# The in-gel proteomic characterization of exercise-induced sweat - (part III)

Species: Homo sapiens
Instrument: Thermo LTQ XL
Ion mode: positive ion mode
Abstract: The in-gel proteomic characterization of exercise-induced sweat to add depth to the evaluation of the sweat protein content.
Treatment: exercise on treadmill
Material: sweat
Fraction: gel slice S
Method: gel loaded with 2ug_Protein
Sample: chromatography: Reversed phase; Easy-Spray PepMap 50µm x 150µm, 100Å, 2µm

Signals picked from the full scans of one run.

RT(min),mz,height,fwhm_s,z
5.68,382.875,7.6e2,28,-
5.84,441.296,4.7e2,13,-
5.96,372.878,4.9e2,35,-
5.99,906.259,5.2e2,23,-
6.02,638.092,5.8e2,15,-
6.02,800.182,5.6e2,42,-
6.04,402.963,7.1e2,70,-
6.10,455.267,8.1e2,41,-
6.10,419.315,6.7e2,53,-
6.10,760.218,5.5e2,14,-
6.10,368.967,5.4e2,14,-
6.13,379.392,5.9e2,66,-
6.13,492.050,5.5e2,94,-
6.13,756.246,4.8e2,25,-
6.16,393.408,5.7e2,44,-
6.22,966.248,5.9e2,15,-
6.22,354.868,5.3e2,27,-
6.25,355.055,9.6e2,45,-
6.25,356.893,8.0e2,30,-
6.25,428.841,7.3e2,29,-
6.42,522.134,8.0e2,66,-
6.42,358.889,4.9e2,20,-
6.55,669.173,6.8e2,71,-
6.55,611.183,6.5e2,40,-
6.69,549.020,8.3e2,77,-
6.69,431.098,6.8e2,79,-
6.83,448.098,7.7e2,95,-
6.83,607.208,7.4e2,96,-
6.83,744.192,6.4e2,73,-
6.96,409.439,7.3e2,66,-
6.96,400.349,5.9e2,81,-
7.08,413.361,8.1e2,79,-
7.08,682.227,6.4e2,40,-
7.08,393.408,5.8e2,31,-
7.08,800.182,4.9e2,25,-
7.17,476.380,6.2e2,77,-
7.17,365.377,4.9e2,31,-
7.17,449.112,4.8e2,68,-
7.34,406.131,7.7e2,34,-
7.39,393.297,8.9e3,35,-
7.39,421.328,7.3e2,17,-
7.41,365.105,1.0e3,24,-
7.41,759.221,6.7e2,15,-
7.44,441.296,1.7e3,27,-
7.44,388.121,8.2e2,18,-
7.44,369.372,7.7e2,74,-
7.44,367.992,5.5e2,27,-
7.47,413.265,4.1e3,138,1
7.47,394.300,2.2e3,27,-
7.47,376.898,9.5e2,20,-
7.50,541.119,7.9e2,17,-
7.56,391.283,8.6e3,9,-
7.56,448.116,2.7e3,9,-
7.57,433.887,9.0e2,151,-
7.66,435.906,9.8e2,229,-
7.66,374.096,9.7e2,312,-
7.66,578.804,9.6e2,38,-
7.79,480.893,9.7e2,126,-
7.79,534.865,8.8e2,88,-
7.79,744.191,8.5e2,73,-
7.79,522.134,6.2e2,46,-
7.79,367.945,5.3e2,88,-
7.93,463.896,6.3e2,118,-
8.07,581.829,8.9e2,41,-
8.07,426.950,7.8e2,158,-
8.07,619.858,7.7e2,215,-
8.07,354.888,7.6e2,57,-
8.07,853.781,7.2e2,81,-
8.20,411.886,5.6e2,88,-
8.20,634.822,5.3e2,95,-
8.34,530.892,1.2e3,232,-
8.34,581.919,8.2e2,96,-
8.34,363.021,7.6e2,132,-
8.34,496.879,7.2e2,96,-
8.34,581.889,7.0e2,66,-
8.34,458.872,6.9e2,73,-
8.34,364.935,6.5e2,40,-
8.34,350.987,5.6e2,65,-
8.34,468.912,4.1e2,55,-
8.48,576.887,9.3e2,40,-
8.48,1038.270,8.6e2,56,-
8.48,731.856,7.9e2,49,-
8.48,682.227,6.9e2,65,-
8.48,555.836,6.7e2,150,-
8.48,594.881,6.4e2,96,-
8.48,376.907,6.2e2,56,-
8.48,638.860,5.6e2,71,-
8.48,492.052,5.4e2,88,-
8.61,450.871,8.8e2,229,-
8.61,659.228,8.4e2,199,-
8.61,362.941,7.8e2,96,-
8.61,418.878,7.2e2,71,-
8.61,565.091,6.8e2,55,-
8.61,589.852,6.0e2,96,-
8.61,507.819,5.3e2,41,-
8.75,350.884,6.4e2,104,-
8.75,520.827,5.7e2,65,-
8.87,565.069,8.8e2,223,-
8.87,455.902,7.4e2,96,-
8.87,800.181,7.0e2,149,-
8.87,873.200,5.8e2,103,-
8.87,747.829,5.1e2,88,-
8.87,358.048,4.8e2,62,-
8.87,516.943,4.5e2,71,-
8.87,756.246,4.4e2,63,-
9.00,380.969,1.0e3,223,-
9.00,818.212,8.8e2,198,-
9.00,619.819,6.6e2,110,-
9.00,394.864,6.4e2,207,-
9.00,732.818,6.2e2,86,-
9.00,524.898,4.7e2,102,-
9.00,459.884,4.3e2,45,-
9.12,565.923,1.8e3,239,-
9.12,455.991,9.6e2,182,-
9.12,355.056,9.1e2,115,-
9.12,551.857,7.2e2,174,-
9.12,638.093,6.1e2,62,-
9.12,462.874,6.0e2,55,-
9.12,395.349,5.3e2,102,-
9.12,433.849,5.1e2,78,-
9.12,398.868,5.0e2,125,-
9.25,366.883,7.9e2,182,-
9.25,679.198,6.0e2,62,-
9.25,507.099,6.0e2,119,-
9.25,381.870,5.9e2,93,-
9.25,684.201,5.4e2,85,-
9.25,484.830,5.3e2,95,-
9.25,845.792,5.3e2,96,-
9.39,454.960,2.3e3,252,-
9.39,548.897,2.3e3,245,-
9.39,351.361,7.2e2,38,-
9.39,975.785,5.2e2,69,-
9.50,476.380,8.6e2,207,-
9.50,458.863,6.7e2,69,-
9.50,744.191,6.3e2,62,-
9.50,654.140,5.6e2,141,-
9.64,398.893,1.0e3,239,-
9.64,455.876,7.4e2,149,-
9.76,460.869,2.4e3,255,-
9.76,395.847,8.3e2,166,-
9.76,364.973,8.3e2,141,-
9.76,647.908,6.1e2,84,-
9.89,668.175,8.8e2,232,-
9.89,413.362,7.5e2,215,-
9.89,586.860,6.8e2,174,-
9.89,630.881,5.0e2,64,-
9.89,589.889,4.5e2,45,-
10.03,438.965,2.0e3,223,-
10.03,417.884,1.5e3,239,-
10.03,613.871,7.9e2,136,-
10.03,369.372,6.2e2,96,-
10.03,396.899,5.4e2,73,-
10.03,875.743,5.3e2,70,-
10.15,476.942,3.1e3,239,-
10.15,433.080,9.9e2,245,-
10.15,459.897,8.0e2,62,-
10.15,594.832,7.0e2,92,-
10.15,435.888,6.6e2,151,-
10.29,458.871,8.1e2,64,-
10.29,412.871,8.1e2,215,-
10.29,492.907,5.9e2,134,-
10.29,492.860,5.3e2,56,-
10.42,465.902,2.6e3,247,-
10.42,637.092,1.1e3,212,-
10.42,873.200,6.8e2,56,-
10.42,507.098,6.0e2,49,-
10.42,354.889,5.1e2,86,-
10.42,771.810,4.5e2,41,-
10.56,966.248,8.7e2,104,-
10.56,715.810,7.2e2,73,-
10.56,462.875,7.1e2,73,-
10.56,463.906,6.5e2,56,-
10.56,581.087,5.8e2,56,-
10.56,872.801,5.0e2,41,-
10.69,464.871,5.9e3,285,-
10.69,587.831,4.2e3,207,-
10.69,525.937,1.4e3,247,-
10.69,469.886,6.7e2,95,-
10.69,585.980,6.3e2,96,-
10.69,418.863,6.2e2,88,-
10.69,379.898,5.7e2,113,-
10.69,520.890,4.1e2,49,-
10.83,478.879,2.1e3,232,-
10.83,380.882,2.1e3,239,-
10.83,578.830,1.7e3,58,-
10.83,530.835,1.6e3,174,-
10.83,513.810,1.3e3,223,-
10.83,451.931,1.2e3,191,-
10.83,602.792,1.1e3,223,-
10.83,394.918,1.1e3,151,-
10.83,635.839,8.7e2,183,-
10.83,607.209,7.4e2,182,-
10.83,376.907,7.4e2,73,-
10.83,874.737,5.2e2,89,-
10.97,434.905,7.1e3,267,-
10.97,411.945,4.0e3,247,-
10.97,543.942,1.4e3,239,-
10.97,590.935,1.1e3,223,-
10.97,370.885,9.6e2,232,-
10.97,362.948,8.7e2,207,-
